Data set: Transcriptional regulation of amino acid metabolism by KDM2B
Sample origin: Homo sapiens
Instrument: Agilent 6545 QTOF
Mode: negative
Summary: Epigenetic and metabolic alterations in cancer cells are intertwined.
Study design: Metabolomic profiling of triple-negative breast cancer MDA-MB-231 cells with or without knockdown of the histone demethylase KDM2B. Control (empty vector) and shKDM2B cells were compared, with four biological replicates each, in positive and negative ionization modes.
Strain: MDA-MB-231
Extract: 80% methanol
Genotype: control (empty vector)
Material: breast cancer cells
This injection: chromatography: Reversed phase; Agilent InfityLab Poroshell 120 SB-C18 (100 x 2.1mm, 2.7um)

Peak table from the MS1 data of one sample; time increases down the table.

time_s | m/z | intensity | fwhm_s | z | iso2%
582 | 188.9969 | 3.8e4 | 16 | - | -
583 | 243.1234 | 1.2e5 | 9 | - | -
583 | 142.9895 | 4.9e4 | 45 | - | -
583 | 285.0010 | 4.6e4 | 7 | - | -
584 | 231.0499 | 1.2e5 | 39 | - | -
584 | 356.2549 | 5.3e4 | 4 | 1 | -
585 | 891.4642 | 1.8e5 | 5 | 2 | -
585 | 914.4659 | 1.0e5 | 5 | 2 | -
585 | 269.0054 | 6.1e4 | 176 | - | -
585 | 875.4808 | 4.8e4 | 5 | 2 | -
585 | 641.3293 | 4.5e4 | 5 | 2 | -
586 | 909.4553 | 6.7e4 | 4 | 2 | -
587 | 563.7277 | 7.0e4 | 4 | 2 | -
587 | 408.1240 | 5.7e4 | 4 | - | -
588 | 256.1550 | 8.5e4 | 5 | - | -
588 | 107.0142 | 4.8e4 | 527 | - | -
591 | 287.0322 | 8.3e4 | 9 | - | -
591 | 229.1077 | 5.2e4 | 16 | - | -
591 | 359.1343 | 3.8e4 | 5 | 1 | -
593 | 553.2720 | 3.8e5 | 5 | 1 | 5
594 | 231.1232 | 2.2e5 | 5 | - | -
594 | 145.0856 | 1.8e5 | 4 | - | -
594 | 531.2222 | 5.3e4 | 4 | 2 | -
594 | 213.1125 | 5.0e4 | 5 | 1 | -
594 | 1033.4988 | 4.0e4 | 5 | 1 | -
595 | 336.1926 | 7.2e4 | 5 | 1 | -
596 | 383.1604 | 4.6e4 | 4 | 1 | -
596 | 432.1805 | 4.0e4 | 4 | - | -
596 | 766.4050 | 4.8e4 | 7 | 2 | -
597 | 335.0128 | 6.2e4 | 4 | - | -
597 | 99.0073 | 3.8e4 | 69 | - | -
597 | 125.0958 | 7.5e4 | 5 | - | -
597 | 265.0323 | 6.6e4 | 166 | - | -
597 | 180.8987 | 5.8e4 | 4 | - | -
597 | 740.4026 | 5.1e4 | 4 | 2 | -
597 | 419.0163 | 3.9e4 | 67 | - | -
598 | 361.1503 | 4.9e4 | 6 | 1 | -
599 | 379.1427 | 5.0e4 | 4 | 1 | -
599 | 237.0349 | 6.6e4 | 73 | - | -
600 | 825.9201 | 1.4e5 | 4 | 2 | -
601 | 324.9928 | 5.8e4 | 54 | - | -
601 | 371.0592 | 8.5e4 | 41 | - | -
601 | 269.0059 | 5.5e4 | 5 | - | -
602 | 237.0765 | 1.8e5 | 5 | - | -
602 | 319.0017 | 1.3e5 | 125 | - | -
602 | 349.0130 | 9.8e4 | 224 | - | -
602 | 245.1387 | 4.8e4 | 4 | - | -
603 | 411.0084 | 8.4e4 | 6 | 1 | -
603 | 434.0833 | 5.4e4 | 6 | - | -
603 | 206.9876 | 5.0e4 | 13 | - | -
603 | 297.0362 | 4.3e4 | 40 | - | -
603 | 405.0005 | 3.8e4 | 108 | - | -
603 | 421.0372 | 2.6e5 | 5 | 1 | 15
603 | 375.0294 | 8.8e4 | 7 | 1 | -
603 | 343.1390 | 3.9e4 | 7 | - | -
603 | 724.1309 | 3.9e4 | 4 | 1 | -
604 | 315.0273 | 7.9e4 | 171 | - | -
604 | 191.0335 | 6.5e4 | 5 | - | -
604 | 206.0325 | 3.9e4 | 22 | - | -
604 | 245.0014 | 1.3e5 | 90 | - | -
604 | 466.1658 | 8.0e4 | 5 | 1 | -
604 | 289.0115 | 7.3e4 | 167 | - | -
604 | 189.0179 | 4.4e4 | 15 | - | -
604 | 437.0073 | 3.9e4 | 72 | - | -
605 | 286.9960 | 8.5e4 | 7 | - | -
605 | 269.0419 | 5.5e4 | 11 | - | -
605 | 605.3317 | 5.3e4 | 4 | 1 | -
605 | 180.9877 | 5.2e4 | 3 | - | -
606 | 210.9989 | 5.4e4 | 72 | - | -
606 | 964.9481 | 5.1e4 | 4 | 2 | -
606 | 295.0206 | 4.3e4 | 20 | - | -
607 | 301.0115 | 1.1e5 | 156 | - | -
607 | 203.1281 | 8.3e4 | 4 | - | -
607 | 803.8414 | 6.6e4 | 5 | 2 | -
608 | 191.0339 | 7.2e4 | 13 | - | -
608 | 259.1182 | 6.2e4 | 6 | - | -
609 | 522.0992 | 4.3e4 | 5 | - | -
609 | 376.1338 | 4.1e4 | 5 | - | -
610 | 490.0875 | 2.1e5 | 4 | 1 | 38
610 | 279.0074 | 2.1e5 | 45 | - | -
610 | 476.0927 | 1.9e5 | 4 | 1 | 8
610 | 255.0261 | 1.6e5 | 116 | - | -
610 | 390.2394 | 1.1e5 | 4 | 1 | -
610 | 901.4378 | 6.4e4 | 4 | 2 | -
610 | 387.0095 | 4.7e4 | 37 | - | -
610 | 281.0055 | 4.5e4 | 10 | - | -
610 | 379.0401 | 3.8e4 | 6 | - | -
612 | 479.1670 | 5.9e4 | 5 | 1 | -
613 | 448.1545 | 6.9e4 | 5 | 1 | -
613 | 461.1665 | 4.6e4 | 5 | 1 | -
613 | 157.0146 | 3.8e4 | 7 | - | -
614 | 194.0450 | 2.8e5 | 4 | - | -
614 | 243.1234 | 1.8e5 | 5 | 1 | -
614 | 526.1315 | 4.2e4 | 5 | 1 | -
614 | 188.9969 | 4.0e4 | 20 | - | -
614 | 297.0363 | 3.9e4 | 6 | - | -
614 | 345.0181 | 3.9e4 | 14 | - | -
614 | 257.1396 | 1.8e5 | 7 | 1 | -
615 | 243.0055 | 4.2e4 | 54 | - | -
617 | 245.1027 | 4.2e4 | 10 | - | -
618 | 949.4082 | 5.3e4 | 5 | 1 | 16
619 | 253.0100 | 8.2e4 | 186 | - | -
619 | 448.1542 | 7.3e4 | 5 | - | -
620 | 377.0435 | 4.4e4 | 69 | - | -
621 | 345.0380 | 4.1e4 | 47 | - | -
622 | 268.9853 | 1.0e5 | 32 | - | -
623 | 267.0906 | 1.3e5 | 5 | 1 | -
623 | 331.0019 | 5.4e4 | 9 | - | -
623 | 206.9880 | 3.7e4 | 7 | - | -
623 | 281.0055 | 4.9e4 | 18 | - | -
624 | 1172.5949 | 4.9e4 | 4 | 2 | -
625 | 229.1077 | 6.7e4 | 4 | - | -
625 | 676.8470 | 5.3e4 | 4 | 2 | -
625 | 265.0101 | 6.3e4 | 21 | - | -
626 | 207.0291 | 4.3e4 | 8 | - | -
628 | 245.1029 | 1.9e5 | 6 | 1 | -
629 | 769.4226 | 2.9e5 | 5 | 2 | -
629 | 787.4108 | 9.5e4 | 5 | 2 | -
629 | 201.1125 | 9.2e4 | 6 | - | -
629 | 363.0287 | 6.6e4 | 171 | - | -
630 | 331.0218 | 6.1e4 | 7 | - | -
630 | 792.4271 | 5.4e4 | 4 | 2 | -
631 | 375.1654 | 1.8e5 | 5 | 1 | -
631 | 297.0165 | 3.9e4 | 9 | - | -
632 | 157.0146 | 4.6e4 | 11 | - | -
633 | 297.0363 | 4.0e4 | 4 | - | -
634 | 323.0138 | 3.5e5 | 203 | - | -
635 | 384.9937 | 6.7e4 | 73 | - | -
636 | 409.0134 | 3.9e4 | 18 | - | -
636 | 287.0320 | 1.0e5 | 59 | - | -
636 | 207.0039 | 4.4e4 | 5 | - | -
637 | 321.0175 | 1.1e5 | 79 | - | -
637 | 285.0162 | 7.0e4 | 59 | - | -
637 | 324.9928 | 6.8e4 | 4 | - | -
637 | 258.1710 | 9.4e4 | 5 | - | -
637 | 202.0184 | 4.5e4 | 4 | - | -
638 | 281.0056 | 5.9e4 | 11 | - | -
639 | 257.1396 | 1.3e5 | 14 | - | -
639 | 185.0811 | 7.8e4 | 4 | - | -
640 | 154.9915 | 4.1e4 | 190 | - | -
640 | 229.1439 | 1.5e5 | 6 | - | -
640 | 680.3166 | 1.3e5 | 5 | 2 | -
640 | 677.3443 | 6.9e4 | 4 | 2 | -
641 | 880.9241 | 7.3e4 | 5 | 2 | -
642 | 333.0181 | 1.3e5 | 147 | - | -
642 | 365.0240 | 1.1e5 | 58 | - | -
644 | 399.0090 | 1.1e5 | 177 | - | -
644 | 475.1827 | 1.1e5 | 5 | 1 | -
644 | 526.1317 | 7.6e4 | 5 | 1 | -
646 | 317.0228 | 7.0e4 | 5 | - | -
646 | 735.8664 | 1.9e5 | 4 | 2 | -
647 | 255.0696 | 1.6e5 | 4 | 1 | -
647 | 281.0452 | 5.1e4 | 8 | - | -
647 | 284.9967 | 5.0e4 | 3 | - | -
648 | 360.2390 | 8.7e4 | 6 | 1 | -
649 | 365.1176 | 3.0e5 | 4 | 1 | -
649 | 281.0058 | 5.4e4 | 6 | - | -
650 | 377.0248 | 4.0e4 | 7 | - | -
651 | 229.0534 | 1.2e5 | 5 | - | -
651 | 716.3618 | 5.6e4 | 4 | 1 | -
651 | 207.0291 | 4.0e4 | 13 | - | -
652 | 941.4400 | 1.1e5 | 4 | 1 | 20
653 | 723.4288 | 8.1e4 | 5 | 1 | -
654 | 202.0375 | 5.3e4 | 16 | - | -
654 | 259.1549 | 5.8e4 | 7 | - | -
655 | 821.4189 | 1.3e5 | 5 | 1 | 13
655 | 222.9993 | 1.1e5 | 57 | - | -
655 | 285.0162 | 6.9e4 | 8 | - | -
655 | 242.9853 | 6.3e4 | 64 | - | -
656 | 492.0841 | 6.6e4 | 5 | - | -
656 | 289.0106 | 6.3e4 | 14 | - | -
656 | 343.0031 | 5.9e4 | 17 | - | -
656 | 508.0309 | 4.6e4 | 5 | - | -
657 | 296.9975 | 3.8e5 | 23 | 1 | 16
657 | 355.0198 | 3.4e5 | 182 | - | -
657 | 351.0086 | 1.9e5 | 165 | - | -
657 | 238.9942 | 1.9e5 | 40 | - | -
657 | 490.0876 | 1.6e5 | 4 | - | -
657 | 254.0305 | 1.0e5 | 5 | - | -
657 | 365.0239 | 1.0e5 | 9 | 1 | -
657 | 367.0026 | 9.8e4 | 146 | 1 | -
657 | 381.0190 | 9.7e4 | 233 | - | -
657 | 376.1338 | 9.2e4 | 5 | - | -
657 | 292.9865 | 7.4e4 | 26 | - | -
657 | 909.2287 | 6.3e4 | 4 | 1 | 31
657 | 538.0635 | 5.9e4 | 4 | - | -
657 | 281.0449 | 5.5e4 | 9 | - | -
657 | 522.1010 | 4.3e4 | 5 | - | -
657 | 512.0692 | 4.2e4 | 5 | - | -
657 | 423.0092 | 3.9e4 | 8 | - | -
657 | 461.0267 | 3.8e4 | 9 | - | -
657 | 310.9970 | 1.5e5 | 41 | - | -
657 | 319.0381 | 1.3e5 | 15 | - | -
657 | 526.1659 | 1.2e5 | 5 | 1 | -
657 | 255.0261 | 1.2e5 | 59 | - | -
657 | 325.0125 | 7.6e4 | 52 | - | -
657 | 459.0472 | 4.1e4 | 10 | - | -
657 | 461.0077 | 4.0e4 | 8 | - | -
658 | 313.0119 | 6.9e4 | 139 | - | -
658 | 423.1238 | 6.1e4 | 4 | 1 | -
